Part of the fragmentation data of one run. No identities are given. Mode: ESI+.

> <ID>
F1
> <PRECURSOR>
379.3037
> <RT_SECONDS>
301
m/z          Int. %
=========================
379.298      100.0
363.276      7.9
362.273      28.2
361.288      18.1
344.261      21.8
245.193      13.6
109.106      9.5
95.091       13.0
93.076       7.4
72.088       14.6
//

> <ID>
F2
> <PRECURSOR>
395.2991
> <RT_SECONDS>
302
m/z          Int. %
=========================
377.283      100.0
360.257      53.6
359.273      84.2
330.246      90.3
273.188      57.2
245.193      63.2
175.080      46.8
163.079      58.4
151.080      45.0
147.085      63.3
//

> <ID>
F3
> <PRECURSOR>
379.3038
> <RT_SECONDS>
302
m/z          Int. %
=========================
379.299      100.0
362.273      29.0
361.288      17.5
344.260      28.2
273.189      11.4
245.195      13.4
109.107      13.6
107.091      11.6
95.091       13.3
72.087       19.4
//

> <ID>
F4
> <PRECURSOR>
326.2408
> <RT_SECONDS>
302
m/z          Int. %
=========================
177.132      37.8
159.122      53.3
151.116      28.8
149.138      37.2
135.121      54.2
133.106      98.8
132.107      84.3
107.090      38.5
93.076       41.7
86.103       100.0
//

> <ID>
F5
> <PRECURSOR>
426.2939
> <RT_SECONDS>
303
m/z          Int. %
=========================
426.288      100.0
355.266      14.1
247.173      23.5
229.164      10.1
211.153      11.2
149.102      11.6
147.122      9.7
145.106      11.1
144.106      16.3
85.034       38.0
//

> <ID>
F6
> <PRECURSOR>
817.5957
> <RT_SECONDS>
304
m/z          Int. %
=========================
391.287      3.7
375.283      2.5
374.280      19.6
373.276      68.9
357.273      3.5
356.269      28.1
355.266      100.0
338.259      2.8
337.256      10.6
159.121      4.6
//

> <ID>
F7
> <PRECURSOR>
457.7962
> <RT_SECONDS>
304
m/z          Int. %
=========================
431.266      19.6
389.253      100.0
355.267      31.3
228.049      18.8
161.137      20.0
159.121      26.8
149.139      20.0
149.101      46.3
145.106      16.8
105.074      17.1
//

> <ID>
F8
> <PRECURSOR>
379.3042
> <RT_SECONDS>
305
m/z          Int. %
=========================
361.288      98.0
344.261      100.0
273.188      39.6
245.194      38.1
175.116      24.2
175.080      34.5
163.080      34.9
161.101      20.4
151.080      27.2
147.085      40.0
//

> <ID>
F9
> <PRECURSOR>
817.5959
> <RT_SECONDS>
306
m/z          Int. %
=========================
391.286      3.4
375.282      2.5
374.280      19.9
373.276      68.2
357.272      3.5
356.269      27.9
355.266      100.0
338.259      2.9
337.256      11.3
159.121      4.7
//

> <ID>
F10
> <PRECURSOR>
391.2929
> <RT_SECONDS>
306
m/z          Int. %
=========================
356.269      28.8
355.266      100.0
337.255      27.5
173.137      22.1
161.137      37.8
159.121      58.9
147.121      33.5
145.105      22.8
135.122      23.7
133.106      26.1
//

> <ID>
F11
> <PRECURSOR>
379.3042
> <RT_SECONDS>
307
m/z          Int. %
=========================
361.288      95.0
344.261      100.0
273.189      40.2
255.178      23.6
245.193      38.4
175.116      26.0
175.080      36.5
163.080      40.1
151.080      29.6
147.085      46.6
//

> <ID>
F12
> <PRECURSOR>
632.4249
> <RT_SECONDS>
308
m/z          Int. %
=========================
481.248      43.4
465.253      32.8
463.239      25.8
447.243      22.3
445.228      25.0
373.276      38.6
356.269      23.4
355.266      100.0
353.252      22.1
337.256      13.3
//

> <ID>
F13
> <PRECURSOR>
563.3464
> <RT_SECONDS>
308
m/z          Int. %
=========================
563.339      100.0
439.327      21.2
438.324      68.1
437.340      10.8
379.251      5.4
277.220      19.2
144.107      8.7
126.027      22.7
121.106      6.1
85.034       8.7
//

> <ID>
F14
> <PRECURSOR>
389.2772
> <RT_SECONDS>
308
m/z          Int. %
=========================
355.266      42.8
353.251      100.0
335.240      76.8
317.229      26.3
245.158      27.8
159.122      43.6
157.106      27.2
147.122      28.4
145.106      27.5
133.106      28.5
//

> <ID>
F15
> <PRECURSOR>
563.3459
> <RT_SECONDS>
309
m/z          Int. %
=========================
563.338      100.0
439.329      20.7
438.324      64.2
437.340      9.7
379.250      6.8
277.220      22.0
144.107      9.6
126.027      22.2
121.107      5.6
85.034       8.7
//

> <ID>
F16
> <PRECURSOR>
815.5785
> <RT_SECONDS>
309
m/z          Int. %
=========================
389.271      44.4
374.280      19.2
373.277      72.0
371.261      52.1
356.270      24.1
355.266      96.4
354.254      26.0
353.251      100.0
335.240      24.4
271.173      13.3
//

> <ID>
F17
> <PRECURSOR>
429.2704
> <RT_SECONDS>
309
m/z          Int. %
=========================
427.220      100.0
371.260      34.4
355.264      60.8
354.255      30.7
353.249      91.5
335.242      37.3
159.122      54.5
145.106      29.8
135.121      31.1
85.034       36.5
//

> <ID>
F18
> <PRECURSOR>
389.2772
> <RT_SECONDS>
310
m/z          Int. %
=========================
371.261      35.1
355.266      40.1
353.251      100.0
335.240      67.7
317.230      30.3
199.153      29.0
159.121      45.9
147.122      28.2
145.105      29.2
133.106      31.4
//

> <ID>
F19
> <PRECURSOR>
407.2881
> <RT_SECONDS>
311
m/z          Int. %
=========================
371.261      36.7
354.254      26.4
353.251      100.0
335.240      32.3
325.256      20.2
307.245      46.8
243.141      39.6
213.168      49.6
199.152      28.2
197.137      20.7
//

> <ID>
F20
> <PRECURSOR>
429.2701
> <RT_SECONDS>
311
m/z          Int. %
=========================
429.265      84.9
249.189      100.0
231.179      27.7
147.121      26.9
144.107      36.7
137.102      32.1
135.122      25.9
133.106      27.2
121.106      38.3
85.034       99.0
//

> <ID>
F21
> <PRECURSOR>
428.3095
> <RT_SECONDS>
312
m/z          Int. %
=========================
428.304      100.0
249.188      35.4
231.179      10.4
213.168      10.4
147.122      10.2
144.107      15.1
137.101      12.3
133.106      12.1
121.106      15.4
85.034       42.1
//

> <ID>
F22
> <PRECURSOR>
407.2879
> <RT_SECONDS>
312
m/z          Int. %
=========================
371.260      33.7
354.254      26.8
353.251      100.0
335.238      29.9
325.257      24.2
307.245      29.8
243.142      31.7
213.168      38.9
199.152      18.3
157.107      19.2
//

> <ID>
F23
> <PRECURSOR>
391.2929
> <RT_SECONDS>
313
m/z          Int. %
=========================
356.269      23.4
355.266      100.0
337.256      23.7
199.152      20.2
173.137      18.9
161.137      20.8
159.121      64.9
147.121      23.2
145.106      22.6
133.106      30.0
//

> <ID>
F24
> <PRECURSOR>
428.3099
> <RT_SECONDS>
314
m/z          Int. %
=========================
355.267      21.5
249.188      100.0
231.179      22.9
213.168      29.3
147.121      45.6
144.106      32.5
135.120      23.9
133.106      23.5
121.106      38.9
85.034       87.8
//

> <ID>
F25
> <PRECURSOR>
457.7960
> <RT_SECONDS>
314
m/z          Int. %
=========================
445.202      45.5
355.265      45.9
337.179      100.0
274.149      62.3
159.122      36.1
149.101      72.8
133.106      35.8
121.106      36.2
109.107      36.8
85.034       62.0
//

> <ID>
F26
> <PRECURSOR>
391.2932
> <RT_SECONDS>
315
m/z          Int. %
=========================
356.270      24.0
355.266      100.0
337.256      30.0
199.152      21.4
161.137      26.7
159.122      67.1
147.121      28.2
145.106      23.9
135.122      20.2
133.106      32.6
//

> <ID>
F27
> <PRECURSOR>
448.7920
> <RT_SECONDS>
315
m/z          Int. %
=========================
447.244      100.0
446.277      9.9
430.237      8.1
429.233      29.2
356.268      10.4
355.266      25.6
253.196      7.7
159.121      12.5
140.111      10.5
124.081      14.7
//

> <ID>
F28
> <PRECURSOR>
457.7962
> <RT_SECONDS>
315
m/z          Int. %
=========================
447.247      36.7
445.207      46.7
355.268      27.6
337.179      46.2
274.147      24.0
161.137      23.8
159.120      28.9
149.102      38.7
95.091       37.4
85.034       100.0
//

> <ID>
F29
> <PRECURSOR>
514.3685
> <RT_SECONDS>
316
m/z          Int. %
=========================
447.295      100.0
287.180      9.3
259.185      29.9
189.116      3.7
146.100      5.6
132.078      3.9
131.075      65.5
117.095      3.4
112.117      7.0
103.080      9.6
//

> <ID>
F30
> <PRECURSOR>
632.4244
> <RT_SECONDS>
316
m/z          Int. %
=========================
483.264      15.1
465.253      37.0
448.248      26.6
447.243      90.7
429.234      24.7
373.276      30.5
356.268      28.1
355.266      100.0
337.257      14.8
159.120      14.6
//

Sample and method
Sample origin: Mus musculus
MS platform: impact
Material: feces
Treatment: Trypanosoma cruzi infection (CL+Luc)
Time: day 35 post-infection
Health: Chagas disease (infected)
Infection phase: post
Latitude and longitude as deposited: 32.84 N, 117.26 W
Extract: 50% methanol
Method: LC-MS C18 positive ESI, maXis Impact
